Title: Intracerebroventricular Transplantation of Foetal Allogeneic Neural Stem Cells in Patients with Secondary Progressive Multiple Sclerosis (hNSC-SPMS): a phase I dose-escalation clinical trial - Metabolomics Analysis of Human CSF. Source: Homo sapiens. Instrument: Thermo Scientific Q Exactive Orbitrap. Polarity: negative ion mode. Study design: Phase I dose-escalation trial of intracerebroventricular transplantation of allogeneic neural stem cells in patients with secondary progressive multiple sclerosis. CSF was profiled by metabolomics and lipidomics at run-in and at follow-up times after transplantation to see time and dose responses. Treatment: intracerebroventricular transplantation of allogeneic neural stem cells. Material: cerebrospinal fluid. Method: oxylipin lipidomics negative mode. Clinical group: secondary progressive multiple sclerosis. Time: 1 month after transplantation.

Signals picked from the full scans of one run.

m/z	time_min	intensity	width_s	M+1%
139.006	5.63	1.3e5	5	-
560.148	5.63	8.9e4	4	-
340.000	5.63	8.1e4	3	-
633.056	5.64	2.5e5	2	-
509.316	5.64	2.5e5	4	-
393.070	5.64	1.6e5	3	-
318.037	5.64	1.3e5	3	-
579.179	5.64	8.1e4	3	-
103.038	5.64	5.5e4	3	-
449.044	5.65	2.4e5	3	37
525.077	5.66	1.9e5	1	-
491.091	5.66	1.4e5	1	-
134.893	5.66	1.1e5	3	-
195.014	5.66	8.3e4	2	-
117.927	5.67	3.6e4	3	-
735.096	5.68	8.2e4	2	-
367.264	5.68	8.0e4	3	-
312.172	5.68	5.3e4	4	-
707.076	5.68	2.7e5	2	-
509.010	5.68	1.9e5	1	49
710.076	5.68	1.1e5	2	-
717.105	5.68	1.0e5	2	-
243.053	5.68	9.8e4	2	-
210.066	5.68	9.4e4	2	-
283.086	5.68	7.4e4	2	-
360.085	5.68	5.9e4	2	-
103.038	5.68	5.6e4	2	-
312.499	5.69	3.3e5	2	-
164.818	5.69	3.2e5	2	-
300.043	5.69	3.0e5	2	-
699.187	5.69	2.9e5	3	42
581.049	5.69	2.6e5	1	36
136.047	5.69	2.1e5	2	-
167.019	5.69	1.9e5	4	-
285.065	5.69	1.9e5	2	-
672.149	5.69	1.8e5	2	-
223.375	5.69	1.5e5	2	-
239.444	5.69	1.4e5	2	-
211.046	5.69	1.4e5	2	-
301.041	5.69	1.4e5	1	-
490.998	5.69	1.3e5	2	33
673.150	5.69	1.3e5	2	69
241.039	5.69	1.2e5	1	-
169.034	5.69	1.2e5	2	-
238.672	5.69	1.1e5	2	-
133.068	5.69	1.1e5	1	-
656.911	5.69	1.1e5	2	-
340.203	5.69	9.6e4	2	-
746.119	5.69	9.5e4	3	-
297.581	5.69	9.1e4	1	-
265.148	5.69	8.4e4	2	-
227.022	5.69	7.9e4	2	-
499.364	5.69	7.1e4	3	-
379.269	5.69	6.5e4	2	-
150.988	5.69	6.2e4	2	-
378.276	5.69	6.1e4	3	-
238.678	5.69	6.1e4	2	-
422.191	5.69	5.4e4	3	-
315.057	5.69	2.4e5	3	15
312.507	5.69	2.2e5	3	-
164.821	5.69	2.0e5	2	-
222.679	5.69	9.5e4	2	-
222.683	5.69	6.6e4	2	-
745.118	5.70	1.4e5	3	-
299.259	5.70	3.7e4	1	-
566.018	5.70	2.1e4	4	-
747.119	5.71	6.2e4	3	-
206.996	5.71	2.3e4	2	-
127.050	5.71	1.8e5	3	-
511.234	5.71	2.2e4	4	-
475.131	5.73	2.8e5	2	36
521.137	5.73	1.5e5	2	43
785.054	5.73	8.3e4	2	63
751.075	5.73	2.9e4	3	-
795.148	5.74	1.5e5	2	76
613.076	5.74	1.2e5	2	64
432.032	5.74	4.2e4	4	-
749.077	5.74	3.9e4	2	-
433.029	5.74	2.7e4	4	-
375.025	5.74	2.3e4	3	-
659.027	5.74	1.9e5	2	61
669.121	5.75	1.1e5	2	-
747.117	5.75	5.3e4	2	-
631.079	5.75	2.2e4	1	-
702.075	5.75	2.0e4	2	-
160.892	5.75	1.9e4	3	-
597.080	5.76	1.2e5	2	46
589.070	5.76	9.8e4	1	53
414.998	5.76	2.3e4	3	-
186.066	5.76	2.0e4	2	-
696.147	5.77	1.6e5	3	66
522.325	5.77	1.5e5	2	45
519.834	5.77	1.1e5	2	49
771.116	5.77	7.7e4	3	-
772.117	5.77	6.7e4	1	58
389.058	5.77	4.1e4	3	-
715.182	5.77	3.3e4	3	-
705.142	5.77	3.0e4	3	-
688.150	5.77	2.5e4	1	-
232.924	5.77	2.5e4	2	-
714.161	5.77	2.0e4	1	-
419.051	5.77	2.8e5	3	32
701.166	5.77	1.8e5	3	66
423.009	5.77	1.3e5	3	26
539.093	5.77	1.2e5	3	30
695.166	5.77	1.0e5	3	-
304.964	5.77	9.2e4	3	-
710.166	5.77	8.2e4	3	55
571.111	5.77	6.1e4	3	-
573.109	5.77	5.3e4	3	-
415.092	5.77	5.2e4	3	-
301.006	5.77	4.2e4	3	-
704.143	5.77	2.9e4	2	-
350.970	5.77	2.8e4	2	-
317.019	5.77	2.7e4	2	-
725.177	5.77	2.7e4	2	-
115.014	5.77	2.1e4	4	-
164.818	5.78	1.2e5	3	-
347.011	5.78	1.1e5	3	-
465.056	5.78	9.3e4	3	33
699.148	5.78	7.9e4	3	58
463.096	5.78	6.7e4	2	44
343.053	5.78	5.2e4	2	-
739.192	5.78	4.2e4	2	-
477.343	5.78	4.1e4	2	-
680.154	5.78	3.7e4	2	-
169.034	5.78	3.6e4	4	-
274.972	5.78	3.1e4	3	-
593.479	5.78	2.2e4	3	-
127.014	5.78	2.1e4	2	-
224.031	5.78	2.3e5	3	-
240.064	5.78	2.2e5	3	-
746.168	5.78	6.3e4	2	61
317.072	5.78	6.2e4	2	-
719.149	5.79	2.5e5	2	66
167.019	5.79	7.3e4	4	-
681.151	5.79	7.0e4	3	51
211.046	5.79	5.6e4	4	-
703.141	5.79	5.0e4	3	-
323.221	5.79	4.3e4	2	-
641.014	5.79	4.2e4	6	60
599.060	5.79	3.9e4	4	-
572.112	5.79	3.6e4	3	-
159.040	5.79	3.5e4	11	-
433.011	5.79	3.0e4	4	-
138.066	5.79	2.5e4	3	-
171.077	5.79	2.4e4	5	-
641.107	5.80	3.1e5	5	65
490.996	5.80	1.8e5	4	41
734.096	5.80	1.8e5	2	60
639.127	5.80	9.2e4	2	-
756.115	5.80	8.2e4	2	-
210.066	5.80	8.0e4	4	-
757.115	5.80	6.4e4	2	-
758.115	5.80	6.0e4	2	64
755.133	5.80	3.2e4	2	-
165.261	5.80	1.3e5	3	-
761.132	5.80	3.1e4	2	-
143.070	5.80	2.4e4	4	-
187.087	5.80	2.0e4	3	-
198.088	5.80	1.9e4	4	-
255.233	5.81	1.3e5	3	17
447.064	5.81	1.1e5	4	25
357.014	5.81	1.0e5	4	31
283.264	5.81	2.9e4	4	-
667.142	5.82	1.9e5	2	54
685.152	5.82	1.6e5	2	60
723.125	5.82	6.6e4	2	-
721.126	5.82	6.3e4	1	-
722.127	5.82	5.1e4	2	-
227.022	5.82	4.9e4	6	-
715.126	5.83	1.3e5	3	66
793.169	5.83	1.2e5	2	62
797.127	5.83	1.1e5	3	64
223.375	5.83	7.5e4	3	-
283.086	5.83	6.5e4	4	-
206.996	5.83	3.8e4	3	-
149.198	5.83	3.5e4	5	-
579.070	5.83	1.9e5	3	54
625.149	5.83	1.9e5	2	59
676.096	5.83	1.3e5	4	35
761.150	5.83	1.2e5	2	49
655.067	5.83	9.7e4	3	-
239.445	5.83	6.3e4	3	-
238.672	5.83	6.1e4	4	-
581.105	5.83	5.4e4	2	-
463.059	5.83	2.3e4	2	-
656.068	5.84	6.9e4	4	66
222.683	5.84	3.9e4	5	-
238.678	5.84	3.3e4	2	-
657.159	5.85	2.0e5	19	35
237.124	5.85	2.3e4	4	-
106.016	5.85	2.0e4	2	-
653.087	5.86	2.5e5	5	58
222.679	5.86	6.5e4	4	-
656.089	5.86	4.3e4	4	-
713.055	5.86	4.2e4	3	57
639.037	5.86	2.1e4	2	-
250.120	5.87	2.4e4	2	-
779.116	5.88	1.5e5	3	65
